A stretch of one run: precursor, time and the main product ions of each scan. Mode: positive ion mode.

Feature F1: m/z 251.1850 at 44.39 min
(243.950,73)
(235.086,999)
(234.181,699)
(233.824,121)
(224.166,428)
(205.978,145)
(196.121,953)
(192.145,190)
(175.919,79)
(162.934,72)
(160.069,72)
(150.017,189)
(149.031,360)
(146.043,102)
(139.928,75)
(135.108,83)
(121.066,156)
(120.044,72)
(117.021,122)
(110.887,78)
(109.089,131)
(101.114,282)
(98.967,137)
(96.089,95)
(82.025,114)
(59.968,454)
(57.970,123)
(57.002,511)

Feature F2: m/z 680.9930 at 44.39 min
(589.323,154)
(557.517,164)
(557.032,999)
(530.768,208)
(530.253,173)
(529.897,740)
(528.955,240)
(514.962,735)
(514.604,157)
(488.827,148)
(488.190,154)
(472.829,783)
(470.999,164)
(445.992,249)
(444.666,259)
(430.855,616)
(429.876,230)
(404.892,263)
(403.870,237)
(388.867,446)
(388.443,299)
(386.859,148)
(358.867,197)
(312.292,632)
(299.040,168)
(238.977,205)
(225.099,196)
(95.027,195)

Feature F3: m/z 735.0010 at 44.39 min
(726.276,277)
(656.872,587)
(650.899,266)
(617.824,383)
(616.066,260)
(614.871,327)
(606.922,367)
(551.930,332)
(550.936,403)
(543.884,999)
(523.856,422)
(513.844,231)
(511.950,899)
(509.944,310)
(509.136,344)
(508.825,561)
(495.438,466)
(485.354,277)
(482.015,320)
(469.702,386)
(454.880,404)
(426.691,512)
(425.740,337)
(384.838,344)
(382.757,404)
(184.074,497)
(102.100,626)
(74.050,621)

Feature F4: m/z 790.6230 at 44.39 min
(731.638,64)
(186.124,99)
(185.107,234)
(184.012,999)
(142.066,100)

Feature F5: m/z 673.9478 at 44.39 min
(551.985,387)
(524.863,217)
(509.905,223)
(483.229,46)
(482.872,67)
(467.911,267)
(425.846,216)
(424.727,41)
(399.721,56)
(398.779,95)
(383.786,279)
(369.355,999)
(355.746,142)
(259.177,44)
(243.200,52)
(175.127,66)
(161.158,86)
(149.087,58)
(147.035,123)
(135.142,71)

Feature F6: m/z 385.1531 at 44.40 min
(369.249,112)
(358.935,286)
(301.087,223)
(299.033,194)
(298.335,75)
(297.224,75)
(296.823,99)
(283.029,140)
(263.970,87)
(246.044,93)
(240.990,363)
(240.027,138)
(239.009,304)
(229.020,76)
(226.926,999)
(226.055,230)
(225.014,675)
(223.067,498)
(222.191,92)
(221.112,143)
(169.007,156)
(167.011,227)
(151.022,73)
(148.965,195)
(99.112,94)
(90.979,253)
(74.097,88)
(73.023,178)

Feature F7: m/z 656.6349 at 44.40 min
(614.770,113)
(557.100,121)
(556.759,153)
(549.217,173)
(532.772,236)
(513.871,139)
(509.013,281)
(505.783,240)
(490.954,122)
(480.866,90)
(455.807,114)
(439.427,223)
(425.426,146)
(421.684,111)
(383.382,451)
(382.925,110)
(369.790,96)
(369.391,999)
(355.268,126)
(286.300,140)
(261.272,115)
(177.011,125)
(161.114,239)
(149.139,236)
(147.040,138)
(135.041,194)
(109.018,142)
(95.030,94)

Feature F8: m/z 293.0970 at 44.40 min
(247.165,57)
(237.021,52)
(233.104,84)
(197.033,85)
(193.022,44)
(161.068,41)
(149.080,250)
(122.917,999)
(121.010,61)
(109.064,52)
(106.965,44)
(101.105,606)
(58.981,133)
(56.986,90)

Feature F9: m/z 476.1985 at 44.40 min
(372.144,209)
(371.129,283)
(302.037,638)
(300.960,517)
(298.252,269)
(296.997,225)
(296.093,473)
(285.176,237)
(241.092,804)
(240.079,558)
(238.994,293)
(227.093,539)
(226.074,513)
(225.043,225)
(223.097,601)
(222.052,263)
(221.190,299)
(202.066,422)
(184.069,288)
(166.947,270)
(149.974,228)
(148.914,183)
(142.113,999)
(123.070,294)
(87.966,495)
(81.089,193)
(73.028,216)
(56.948,196)

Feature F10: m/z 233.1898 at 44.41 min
(217.065,152)
(215.132,287)
(205.064,192)
(191.151,374)
(178.029,335)
(177.090,423)
(175.080,176)
(172.999,293)
(163.110,359)
(159.076,132)
(148.997,221)
(145.042,145)
(137.018,143)
(135.179,227)
(131.021,192)
(123.035,128)
(121.121,311)
(109.001,242)
(107.048,202)
(105.023,327)
(99.980,139)
(95.037,181)
(93.037,228)
(87.025,133)
(81.054,244)
(69.020,220)
(58.940,372)
(56.963,999)

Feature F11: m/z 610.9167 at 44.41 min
(569.024,77)
(543.891,83)
(542.944,149)
(514.945,122)
(511.057,113)
(483.948,200)
(473.270,132)
(468.891,131)
(462.862,160)
(441.885,111)
(427.207,88)
(426.711,131)
(416.000,116)
(400.971,83)
(356.088,999)
(355.173,281)
(354.821,364)
(299.985,285)
(299.305,90)
(298.926,82)
(285.938,97)
(284.962,184)
(270.261,77)
(240.148,125)
(239.038,253)
(221.998,95)
(148.938,99)
(91.046,79)

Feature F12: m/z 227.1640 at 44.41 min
(100.074,52)
(83.103,455)
(72.968,209)
(54.899,999)

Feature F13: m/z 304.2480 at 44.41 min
(215.123,105)
(199.225,42)
(159.879,67)
(113.073,178)
(111.118,999)
(88.057,52)
(69.018,363)
(55.027,52)

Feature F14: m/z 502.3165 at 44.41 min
(492.538,40)
(485.373,165)
(485.069,42)
(417.262,50)
(382.289,52)
(347.336,56)
(308.321,58)
(247.197,46)
(133.128,94)
(123.090,83)
(121.046,50)
(118.992,103)
(88.055,999)
(74.010,90)

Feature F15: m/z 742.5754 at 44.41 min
(621.840,145)
(603.574,208)
(540.069,161)
(526.835,48)
(512.864,104)
(428.833,40)
(413.684,46)
(184.033,999)

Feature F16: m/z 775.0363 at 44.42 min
(715.031,359)
(609.999,74)
(605.036,234)
(590.916,169)
(577.989,316)
(563.776,66)
(562.855,71)
(551.960,132)
(551.049,55)
(541.931,389)
(536.918,69)
(525.938,173)
(514.140,95)
(509.920,627)
(508.972,59)
(494.905,61)
(482.816,108)
(467.849,357)
(440.856,157)
(439.734,62)
(425.963,250)
(425.174,61)
(399.780,112)
(398.925,99)
(383.707,263)
(356.132,63)
(355.702,57)
(315.292,999)

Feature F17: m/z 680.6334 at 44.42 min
(663.912,51)
(663.460,272)
(662.647,235)
(607.402,529)
(588.994,44)
(556.927,110)
(551.367,646)
(529.170,60)
(515.101,73)
(495.198,529)
(488.106,49)
(472.985,103)
(472.532,81)
(470.831,70)
(436.650,52)
(430.938,79)
(403.792,58)
(388.934,49)
(369.342,150)
(312.790,54)
(312.332,999)
(311.214,60)
(269.893,49)
(243.273,55)
(135.147,47)
(121.021,48)
(97.070,45)
(81.091,63)

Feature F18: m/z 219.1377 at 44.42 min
(174.045,125)
(173.077,46)
(160.147,48)
(155.958,412)
(155.112,41)
(129.966,94)
(128.995,62)
(112.073,210)
(111.077,214)
(101.054,81)
(100.128,999)
(84.052,54)
(83.080,62)
(44.913,89)

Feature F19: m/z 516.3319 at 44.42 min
(485.983,65)
(481.196,55)
(480.111,61)
(474.170,87)
(453.370,58)
(415.136,236)
(402.125,74)
(400.101,75)
(397.320,234)
(355.359,853)
(327.250,427)
(326.269,78)
(317.940,52)
(272.737,65)
(257.908,70)
(215.200,63)
(157.170,112)
(135.035,237)
(133.079,71)
(122.948,68)
(121.135,93)
(119.161,999)
(89.048,187)
(88.056,267)
(85.080,363)
(81.060,77)
(74.085,72)
(56.945,76)

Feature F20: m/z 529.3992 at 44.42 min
(511.451,221)
(184.164,999)
(104.090,747)
(103.066,113)
(102.113,545)
(86.076,67)
(85.037,48)

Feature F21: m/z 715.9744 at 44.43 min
(608.204,371)
(607.796,240)
(593.876,329)
(580.946,999)
(566.753,249)
(565.721,260)
(552.889,233)
(544.997,403)
(538.836,279)
(523.645,356)
(517.718,183)
(516.734,293)
(513.536,198)
(512.929,955)
(486.026,261)
(484.831,172)
(481.812,183)
(470.761,768)
(442.677,180)
(429.106,381)
(428.764,583)
(428.434,233)
(426.916,273)
(401.755,436)
(400.749,326)
(386.888,577)
(384.735,351)
(356.735,202)

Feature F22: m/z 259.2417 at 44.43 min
(241.128,403)
(231.205,276)
(217.023,554)
(189.236,458)
(175.047,568)
(161.135,458)
(149.116,274)
(147.029,811)
(143.062,231)
(135.022,388)
(133.164,788)
(128.854,281)
(123.105,999)
(121.051,341)
(119.102,639)
(111.047,507)
(109.142,579)
(107.090,321)
(105.004,366)
(100.955,300)
(99.027,301)
(95.068,574)
(86.900,216)
(83.069,212)
(80.969,641)
(71.039,376)
(57.001,451)
(54.957,218)

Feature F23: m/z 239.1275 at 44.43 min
(222.090,53)
(221.056,999)
(197.089,61)
(195.010,84)
(193.085,71)
(183.008,58)
(179.116,89)
(162.981,119)
(161.093,71)
(137.064,102)
(133.073,163)
(122.951,80)
(119.110,56)
(109.105,124)
(105.023,263)
(95.087,167)
(93.090,52)
(91.109,531)
(89.037,313)
(85.029,63)
(82.956,85)
(81.111,83)
(72.957,497)
(71.037,75)
(69.045,90)
(59.015,107)
(56.974,260)
(54.945,61)

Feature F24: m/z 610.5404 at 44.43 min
(575.728,76)
(575.335,43)
(515.594,40)
(483.917,89)
(426.700,70)
(419.138,92)
(384.831,41)
(372.909,50)
(354.982,999)
(339.071,113)
(337.348,83)
(312.700,51)
(311.234,46)
(299.062,166)
(284.922,149)
(281.027,40)
(257.279,76)
(239.094,177)
(221.021,146)
(149.096,61)
(101.979,43)
(72.941,116)

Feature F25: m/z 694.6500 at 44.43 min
(635.203,52)
(634.808,62)
(589.069,68)
(585.470,40)
(584.937,366)
(557.704,45)
(552.995,999)
(525.978,259)
(525.673,232)
(525.034,47)
(510.909,535)
(483.926,187)
(469.367,44)
(468.911,474)
(455.907,41)
(441.797,91)
(440.801,107)
(427.323,46)
(426.848,395)
(400.777,118)
(399.752,83)
(398.850,101)
(384.713,351)
(370.304,46)
(356.787,100)
(356.407,52)

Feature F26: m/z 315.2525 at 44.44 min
(227.101,136)
(226.146,268)
(225.128,142)
(203.095,987)
(187.063,100)
(185.008,243)
(167.137,111)
(159.093,88)
(157.118,78)
(150.927,148)
(149.899,153)
(149.006,429)
(139.146,999)
(133.099,81)
(121.044,678)
(119.084,67)
(111.057,131)
(107.121,92)
(97.009,240)
(95.094,160)
(93.091,212)
(92.094,268)
(90.991,487)
(83.024,85)
(81.010,314)
(69.078,190)
(56.995,402)
(54.943,294)

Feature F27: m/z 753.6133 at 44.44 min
(570.549,70)
(186.101,103)
(185.013,290)
(184.040,999)

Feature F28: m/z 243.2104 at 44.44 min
(197.003,297)
(187.195,537)
(183.037,480)
(179.076,225)
(160.986,810)
(159.088,360)
(147.060,895)
(145.033,503)
(141.074,311)
(135.084,583)
(133.082,829)
(121.059,385)
(119.061,358)
(113.118,334)
(109.096,589)
(107.044,427)
(105.070,697)
(102.109,881)
(99.081,254)
(97.123,292)
(95.041,947)
(93.096,451)
(84.966,260)
(80.940,588)
(70.976,285)
(68.996,266)
(56.978,999)
(54.925,600)

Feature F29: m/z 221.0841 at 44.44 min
(208.993,99)
(181.017,43)
(176.934,49)
(149.010,999)
(121.121,53)
(92.951,115)
(91.054,217)
(75.028,76)
(72.917,190)
(57.065,48)

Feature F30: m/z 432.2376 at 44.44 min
(432.234,103)
(361.975,54)
(166.990,57)
(135.087,315)
(128.990,42)
(119.155,999)
(98.986,75)
(74.020,55)
(68.998,50)

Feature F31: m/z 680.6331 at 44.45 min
(665.330,520)
(609.509,553)
(608.392,628)
(587.527,433)
(553.606,457)
(553.248,691)
(516.957,628)
(510.137,481)
(497.323,396)
(424.869,570)
(409.201,999)
(391.129,445)
(314.199,463)
(313.199,813)
(312.349,680)
(287.226,499)
(285.333,399)
(264.188,463)
(257.172,403)
(252.096,406)
(202.188,542)
(184.218,470)
(179.183,513)
(161.064,558)
(102.094,755)
(94.999,659)
(85.049,746)
(82.924,545)

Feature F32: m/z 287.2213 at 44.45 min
(287.224,999)
(269.155,339)
(231.138,114)
(213.162,161)
(203.209,121)
(189.169,115)
(175.131,396)
(163.136,111)
(161.150,290)
(149.022,160)
(147.051,279)
(135.094,281)
(133.136,279)
(121.038,206)
(119.006,116)
(111.041,325)
(109.058,175)
(107.117,203)
(105.046,189)
(99.107,592)
(97.069,174)
(95.070,329)
(93.104,131)
(83.004,117)
(81.060,223)
(69.002,260)
(56.954,242)
(54.977,265)

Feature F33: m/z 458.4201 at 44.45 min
(440.252,152)
(406.802,91)
(402.314,98)
(398.680,73)
(388.657,94)
(358.823,223)
(352.320,61)
(315.095,208)
(308.980,93)
(308.299,999)
(307.853,96)
(285.047,61)
(217.199,115)
(203.129,566)
(202.035,55)
(199.119,411)
(185.173,180)
(182.147,67)
(181.123,248)
(166.974,59)
(133.024,56)
(127.058,925)
(123.095,69)
(108.964,60)
(102.125,285)
(89.039,89)
(88.027,461)
(74.028,129)

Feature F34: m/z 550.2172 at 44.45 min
(510.809,112)
(468.858,402)
(426.816,656)
(384.770,999)
(383.729,58)
(356.712,418)
(240.979,42)
(240.047,54)
(239.036,76)
(227.038,40)
(222.038,48)
(221.064,40)

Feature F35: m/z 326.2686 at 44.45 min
(284.086,112)
(266.056,59)
(241.996,999)
(183.019,110)
(147.065,51)
(121.153,94)
(116.972,49)
(101.970,41)
(88.120,214)
(84.899,92)
(82.896,41)
(71.007,189)
(59.042,420)
(56.897,162)

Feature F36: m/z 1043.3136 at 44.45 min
(759.090,131)
(755.282,69)
(699.003,152)
(584.949,93)
(564.845,85)
(557.981,78)
(556.487,75)
(552.973,999)
(552.081,131)
(551.775,77)
(526.389,79)
(525.904,251)
(510.982,415)
(510.100,72)
(492.782,113)
(484.959,139)
(484.074,176)
(475.159,73)
(469.195,125)
(468.786,326)
(441.801,248)
(440.845,83)
(426.879,725)
(400.807,156)
(384.912,363)
(383.745,118)
(356.755,275)
(147.081,88)

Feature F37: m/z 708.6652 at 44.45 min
(650.116,429)
(649.634,260)
(612.733,169)
(588.974,149)
(579.235,149)
(565.803,303)
(551.318,362)
(540.156,288)
(527.308,253)
(521.098,158)
(515.342,248)
(495.177,600)
(480.390,254)
(462.741,228)
(451.237,307)
(439.206,197)
(437.336,185)
(430.711,171)
(426.517,242)
(384.454,265)
(366.011,168)
(208.906,185)
(203.222,205)
(184.010,999)
(162.119,154)
(109.058,370)
(94.944,171)
(82.997,155)

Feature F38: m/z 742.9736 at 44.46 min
(619.829,999)
(577.742,93)
(563.833,84)
(541.711,92)
(537.941,981)
(524.946,192)
(511.282,131)
(510.791,649)
(509.915,138)
(497.719,98)
(495.952,500)
(482.686,138)
(468.854,328)
(468.424,108)
(467.960,109)
(456.017,109)
(453.781,288)
(452.807,84)
(441.409,87)
(440.882,93)
(426.844,600)
(425.911,143)
(412.209,111)
(411.763,226)
(398.701,215)
(384.002,142)
(355.713,94)
(184.026,360)

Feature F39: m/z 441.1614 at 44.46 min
(399.045,63)
(381.154,84)
(370.884,74)
(352.418,97)
(352.039,260)
(314.960,42)
(265.319,63)
(181.019,43)
(158.962,85)
(109.142,41)
(99.010,999)

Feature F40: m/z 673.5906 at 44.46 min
(582.904,87)
(572.387,75)
(565.511,75)
(551.539,110)
(550.960,999)
(550.622,85)
(523.959,721)
(509.762,114)
(508.988,808)
(496.974,74)
(482.258,77)
(481.853,219)
(467.369,87)
(466.841,431)
(439.698,319)
(424.890,870)
(398.832,150)
(397.682,259)
(382.749,897)
(369.154,133)
(355.019,181)
(306.104,188)
(305.145,391)
(243.144,158)
(161.117,178)
(147.170,197)
(95.108,72)
(81.018,113)

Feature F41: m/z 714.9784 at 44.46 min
(605.271,199)
(604.874,193)
(591.016,217)
(578.055,450)
(563.781,179)
(563.130,105)
(562.781,105)
(548.756,88)
(541.964,343)
(536.976,97)
(535.960,125)
(520.827,98)
(514.698,112)
(513.877,417)
(509.945,999)
(494.746,82)
(482.812,273)
(467.858,696)
(466.844,114)
(440.789,364)
(425.978,295)
(424.967,119)
(399.822,207)
(398.850,155)
(397.766,144)
(383.887,935)
(382.837,94)
(355.773,320)

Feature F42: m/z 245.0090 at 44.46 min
(227.060,215)
(216.999,510)
(189.214,210)
(186.970,139)
(179.040,131)
(163.180,430)
(162.842,569)
(161.056,745)
(147.150,220)
(144.978,577)
(143.059,176)
(135.022,196)
(133.079,411)
(131.127,146)
(122.884,138)
(118.982,356)
(115.047,191)
(109.017,179)
(105.058,163)
(99.031,670)
(86.966,136)
(84.038,403)
(83.043,679)
(81.058,196)
(72.902,206)
(57.021,264)
(56.053,288)
(54.999,999)

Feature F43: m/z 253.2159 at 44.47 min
(235.093,333)
(228.981,111)
(225.079,134)
(217.243,125)
(211.126,135)
(207.035,142)
(197.112,999)
(193.061,133)
(179.101,355)
(169.142,124)
(159.090,93)
(155.087,160)
(151.042,177)
(140.971,481)
(136.981,160)
(122.892,199)
(111.091,206)
(109.103,344)
(105.128,120)
(98.937,831)
(95.022,401)
(85.031,118)
(83.108,201)
(81.092,261)
(68.955,161)
(66.968,147)
(57.079,797)
(54.952,94)

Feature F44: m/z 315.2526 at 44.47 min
(259.857,203)
(226.943,339)
(225.011,224)
(216.191,553)
(215.855,511)
(204.109,999)
(202.930,431)
(186.106,380)
(185.093,255)
(158.992,195)
(150.113,342)
(140.078,648)
(139.041,882)
(123.154,239)
(122.125,241)
(121.096,484)
(102.114,730)
(98.982,276)
(97.059,392)
(95.103,267)
(93.108,292)
(92.050,212)
(80.991,565)
(73.969,307)
(71.072,365)
(69.942,246)
(56.954,736)
(54.898,527)

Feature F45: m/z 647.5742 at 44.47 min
(629.318,300)
(603.565,437)
(591.719,319)
(587.681,295)
(587.182,487)
(573.699,306)
(535.296,680)
(471.563,351)
(455.487,292)
(439.841,293)
(433.489,438)
(401.130,505)
(398.059,553)
(369.135,350)
(361.806,264)
(355.743,403)
(342.801,287)
(313.242,566)
(279.155,999)
(265.061,312)
(263.155,297)
(201.183,279)
(183.997,847)
(174.961,339)
(134.998,402)
(123.072,487)
(105.058,305)
(97.088,388)

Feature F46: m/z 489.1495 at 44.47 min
(419.071,512)
(411.182,862)
(406.771,145)
(404.343,113)
(401.448,98)
(401.034,185)
(393.198,158)
(389.188,64)
(384.718,97)
(377.412,256)
(327.134,150)
(321.134,81)
(271.217,58)
(265.171,68)
(250.159,72)
(240.947,80)
(229.023,59)
(225.033,59)
(167.182,87)
(149.000,85)
(135.030,160)
(127.975,59)
(123.144,649)
(120.089,59)
(119.065,280)
(117.994,93)
(104.999,999)
(57.065,80)

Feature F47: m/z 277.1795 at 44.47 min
(261.047,218)
(260.037,197)
(249.981,225)
(236.036,618)
(222.143,751)
(221.789,374)
(219.047,204)
(218.106,193)
(202.993,202)
(196.121,206)
(193.990,150)
(177.000,179)
(176.141,307)
(175.097,224)
(164.926,343)
(161.120,232)
(160.127,315)
(158.979,172)
(137.959,155)
(135.175,162)
(101.977,158)
(96.135,212)
(90.996,155)
(87.995,163)
(72.900,160)
(59.942,313)
(57.962,231)
(56.943,999)

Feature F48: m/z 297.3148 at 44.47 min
(283.011,121)
(281.040,94)
(279.155,119)
(255.020,64)
(236.880,70)
(229.017,218)
(227.091,999)
(226.085,156)
(225.067,336)
(209.150,66)
(198.953,57)
(139.072,66)
(137.088,69)
(133.141,61)
(123.131,55)
(121.077,63)
(111.128,77)
(92.914,114)
(91.067,221)
(85.089,122)
(83.053,153)
(81.038,210)
(75.093,58)
(72.974,265)
(71.035,142)
(68.978,156)
(56.923,232)
(54.896,267)

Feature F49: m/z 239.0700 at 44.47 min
(221.129,999)
(203.123,64)
(197.051,57)
(193.156,59)
(179.087,71)
(162.956,69)
(161.044,66)
(149.072,48)
(137.081,88)
(135.050,52)
(133.092,101)
(125.073,59)
(122.993,154)
(121.048,66)
(119.121,68)
(109.058,79)
(105.056,291)
(95.050,216)
(90.986,518)
(88.985,315)
(83.038,100)
(81.056,79)
(72.955,451)
(70.916,87)
(68.967,127)
(58.928,131)
(56.949,335)
(44.915,410)

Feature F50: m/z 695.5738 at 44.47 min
(639.551,149)
(610.767,197)
(606.407,239)
(586.859,228)
(585.943,199)
(559.113,150)
(558.530,257)
(553.924,999)
(552.192,171)
(526.942,676)
(526.559,274)
(525.905,306)
(525.490,154)
(516.817,244)
(512.162,570)
(511.743,745)
(484.788,313)
(469.896,280)
(469.558,445)
(457.793,263)
(441.718,224)
(426.895,151)
(385.794,209)
(327.096,625)
(202.975,194)
(135.153,248)
(129.079,149)
(95.043,265)

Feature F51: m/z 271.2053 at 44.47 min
(253.066,341)
(242.947,175)
(229.034,516)
(225.100,167)
(211.066,191)
(197.189,240)
(174.978,190)
(171.179,193)
(169.069,342)
(165.033,194)
(161.035,181)
(158.979,421)
(155.012,180)
(147.061,416)
(142.063,999)
(132.982,189)
(130.016,350)
(121.109,279)
(119.002,158)
(109.061,291)
(100.110,167)
(99.090,352)
(97.108,287)
(95.079,507)
(83.041,252)
(81.113,383)
(56.946,352)
(55.023,282)

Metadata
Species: Homo sapiens
Acquired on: Orbitrap Eclipse
Preparation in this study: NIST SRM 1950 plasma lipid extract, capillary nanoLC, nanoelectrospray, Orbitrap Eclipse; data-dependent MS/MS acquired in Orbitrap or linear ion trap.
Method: MS/MS in quadrupole linear ion trap
Material: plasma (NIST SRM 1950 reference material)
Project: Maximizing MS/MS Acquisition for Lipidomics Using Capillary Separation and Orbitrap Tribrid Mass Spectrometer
